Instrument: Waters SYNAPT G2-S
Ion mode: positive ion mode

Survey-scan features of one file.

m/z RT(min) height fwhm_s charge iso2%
327.124 10.24 2.6e2 4 - -
163.142 10.24 2.6e2 18 - -
449.158 10.26 3.4e2 5 - -
277.176 10.26 3.0e2 5 - -
381.184 10.26 3.0e2 16 - -
203.102 10.26 2.8e2 24 - -
109.962 10.26 1.9e2 12 - -
315.179 10.27 3.6e2 24 - -
213.888 10.27 3.4e2 23 - -
429.250 10.27 2.8e2 16 - -
91.498 10.27 2.1e2 20 - -
81.063 10.27 1.8e2 17 - -
211.141 10.27 1.4e2 7 - -
262.112 10.32 2.2e2 11 - -
192.134 10.32 1.7e2 15 - -
233.074 10.34 4.1e2 13 - -
243.082 10.34 3.4e2 12 - -
423.241 10.34 2.1e2 10 - -
245.877 10.34 2.0e2 31 - -
311.221 10.34 1.8e2 8 - -
137.958 10.37 3.8e2 31 - -
107.079 10.37 2.6e2 35 - -
371.192 10.37 2.2e2 16 - -
439.220 10.37 2.1e2 9 - -
232.889 10.37 1.9e2 16 - -
89.933 10.39 2.2e2 11 - -
253.142 10.39 2.2e2 16 - -
88.996 10.39 1.8e2 11 - -
436.355 10.39 1.8e2 15 - -
240.090 10.39 1.7e2 10 - -
118.079 10.39 1.4e2 12 - -
635.194 10.41 4.2e2 7 - -
277.177 10.41 3.2e2 8 - -
127.973 10.41 3.1e2 71 - -
230.246 10.41 3.0e2 36 - -
616.481 10.41 2.9e2 8 - -
291.195 10.41 2.8e2 13 - -
233.150 10.41 2.6e2 41 - -
297.217 10.41 2.6e2 10 - -
309.185 10.41 2.6e2 20 - -
225.908 10.41 2.1e2 14 - -
140.062 10.41 2.1e2 16 - -
764.384 10.44 3.2e2 11 - -
143.975 10.44 3.2e2 31 - -
373.192 10.44 3.1e2 14 - -
237.183 10.44 2.5e2 11 - -
291.157 10.44 1.9e2 17 - -
299.111 10.44 1.6e2 18 - -
361.183 10.47 3.3e2 11 - -
601.395 10.47 3.1e2 8 - -
307.190 10.47 2.8e2 24 - -
147.111 10.47 2.4e2 18 - -
171.113 10.47 2.2e2 19 - -
403.210 10.47 1.6e2 13 - -
153.108 10.51 3.2e2 12 - -
116.967 10.51 2.9e2 18 - -
305.212 10.51 2.3e2 8 - -
223.167 10.51 2.1e2 13 - -
339.162 10.51 1.8e2 10 - -
537.223 10.53 4.3e2 6 - -
218.150 10.53 2.7e2 31 - -
114.085 10.55 2.7e2 11 - -
435.210 10.55 2.1e2 10 - -
242.884 10.55 1.9e2 9 - -
181.117 10.57 3.8e2 15 - -
311.185 10.57 3.5e2 17 - -
138.966 10.57 3.1e2 17 - -
284.237 10.57 3.0e2 21 - -
379.218 10.57 2.7e2 7 - -
295.193 10.57 2.2e2 21 - -
161.127 10.57 2.0e2 27 - -
269.137 10.57 2.0e2 8 - -
535.852 10.58 4.7e2 8 - -
126.954 10.58 4.7e2 55 - -
271.188 10.58 3.2e2 9 - -
265.179 10.58 2.7e2 27 - -
271.262 10.58 2.6e2 40 - -
553.197 10.58 2.6e2 6 - -
125.089 10.58 2.5e2 11 - -
293.210 10.58 2.1e2 29 - -
305.173 10.58 2.1e2 22 - -
507.269 10.58 1.9e2 5 - -
91.022 10.58 1.6e2 19 - -
231.098 10.60 3.5e2 13 - -
327.232 10.60 3.5e2 13 - -
413.141 10.60 3.1e2 9 - -
843.433 10.60 3.1e2 8 - -
429.245 10.60 2.6e2 30 - -
379.227 10.60 2.2e2 9 - -
195.136 10.60 2.0e2 20 - -
156.884 10.60 2.0e2 28 - -
313.178 10.60 1.5e2 11 - -
189.159 10.62 3.9e2 5 - -
535.351 10.62 3.2e2 6 - -
231.135 10.62 2.9e2 12 - -
343.076 10.62 2.9e2 9 - -
327.253 10.62 2.8e2 7 - -
91.047 10.62 2.6e2 16 - -
301.179 10.62 2.1e2 6 - -
98.506 10.62 1.2e2 7 - -
345.206 10.64 4.3e2 6 - -
122.958 10.64 3.8e2 26 - -
230.887 10.64 2.5e2 27 - -
441.308 10.64 2.0e2 8 - -
114.963 10.64 1.3e2 14 - -
255.229 10.65 3.7e2 12 - -
170.091 10.65 3.3e2 21 - -
411.148 10.65 2.9e2 11 - -
192.141 10.65 2.6e2 14 - -
788.512 10.65 2.4e2 6 - -
453.172 10.65 2.3e2 8 - -
265.175 10.65 1.9e2 14 - -
189.122 10.65 1.6e2 11 - -
248.861 10.65 1.6e2 11 - -
356.301 10.65 1.6e2 16 - -
165.985 10.67 4.7e2 10 - -
163.144 10.67 3.6e2 18 - -
275.124 10.67 2.9e2 7 - -
130.961 10.67 2.7e2 19 - -
279.195 10.67 2.6e2 19 - -
123.110 10.67 2.5e2 27 - -
114.957 10.67 1.7e2 11 - -
413.275 10.70 4.3e2 24 - -
163.070 10.70 3.1e2 10 - -
303.121 10.70 3.1e2 12 - -
275.162 10.70 2.9e2 28 - -
365.213 10.70 2.7e2 13 - -
302.079 10.70 2.4e2 20 - -
295.187 10.70 2.3e2 18 - -
174.124 10.70 1.7e2 10 - -
179.102 10.70 1.7e2 10 - -
123.085 10.70 1.3e2 7 - -
102.948 10.74 3.7e2 58 - -
213.145 10.74 3.2e2 17 - -
181.104 10.74 2.8e2 24 - -
332.319 10.74 2.6e2 6 - -
199.176 10.74 2.4e2 25 - -
199.142 10.74 2.0e2 11 - -
203.103 10.74 1.7e2 15 - -
284.294 10.76 3.3e2 13 - -
91.497 10.76 2.6e2 10 - -
92.960 10.76 2.4e2 48 - -
313.907 10.76 1.6e2 12 - -
142.960 10.76 1.5e2 12 - -
153.122 10.77 3.8e2 7 - -
135.075 10.77 3.1e2 86 - -
309.185 10.77 2.0e2 8 - -
352.197 10.77 2.0e2 12 - -
411.207 10.77 1.4e2 8 - -
293.173 10.79 3.9e2 19 - -
415.129 10.79 3.9e2 8 - -
119.079 10.79 3.6e2 46 - -
233.075 10.79 3.6e2 38 - -
344.320 10.79 2.9e2 4 - -
124.949 10.79 2.9e2 17 - -
172.128 10.79 2.0e2 48 - -
167.101 10.79 2.0e2 18 - -
303.193 10.79 1.6e2 11 - -
218.153 10.81 3.4e2 6 - -
207.171 10.81 3.3e2 8 - -
329.215 10.81 2.9e2 4 - -
117.063 10.81 1.7e2 18 - -
87.997 10.82 4.4e2 12 - -
257.097 10.82 3.9e2 7 - -
256.082 10.82 3.5e2 9 - -
398.174 10.82 3.2e2 19 - -
373.189 10.82 3.1e2 16 - -
367.270 10.82 2.6e2 10 - -
285.098 10.82 2.6e2 8 - -
159.112 10.82 2.2e2 13 - -
137.127 10.82 1.9e2 12 - -
167.983 10.82 1.9e2 17 - -
511.335 10.82 1.6e2 9 - -
225.909 10.82 1.4e2 15 - -
138.985 10.82 1.4e2 9 - -
263.160 10.84 3.4e2 19 - -
309.204 10.84 3.3e2 10 - -
265.179 10.84 3.0e2 12 - -
372.193 10.84 2.6e2 13 - -
279.156 10.84 1.9e2 7 - -
219.136 10.84 1.8e2 21 - -
133.080 10.86 2.4e2 12 - -
115.972 10.86 2.2e2 26 - -
167.138 10.86 2.1e2 36 - -
309.170 10.86 2.0e2 14 - -
143.975 10.88 4.0e2 20 - -
121.095 10.88 3.8e2 15 - -
250.178 10.88 3.6e2 10 - -
233.070 10.88 3.0e2 10 - -
237.144 10.88 2.9e2 22 - -
91.048 10.88 1.0e2 12 - -
195.118 10.90 4.1e2 9 - -
100.503 10.90 3.9e2 18 - -
149.127 10.90 3.6e2 15 - -
114.958 10.90 2.7e2 9 - -
151.142 10.90 2.6e2 14 - -
489.219 10.90 2.1e2 11 - -
271.165 10.90 2.0e2 15 - -
133.969 10.90 2.0e2 9 - -
140.979 10.90 1.9e2 19 - -
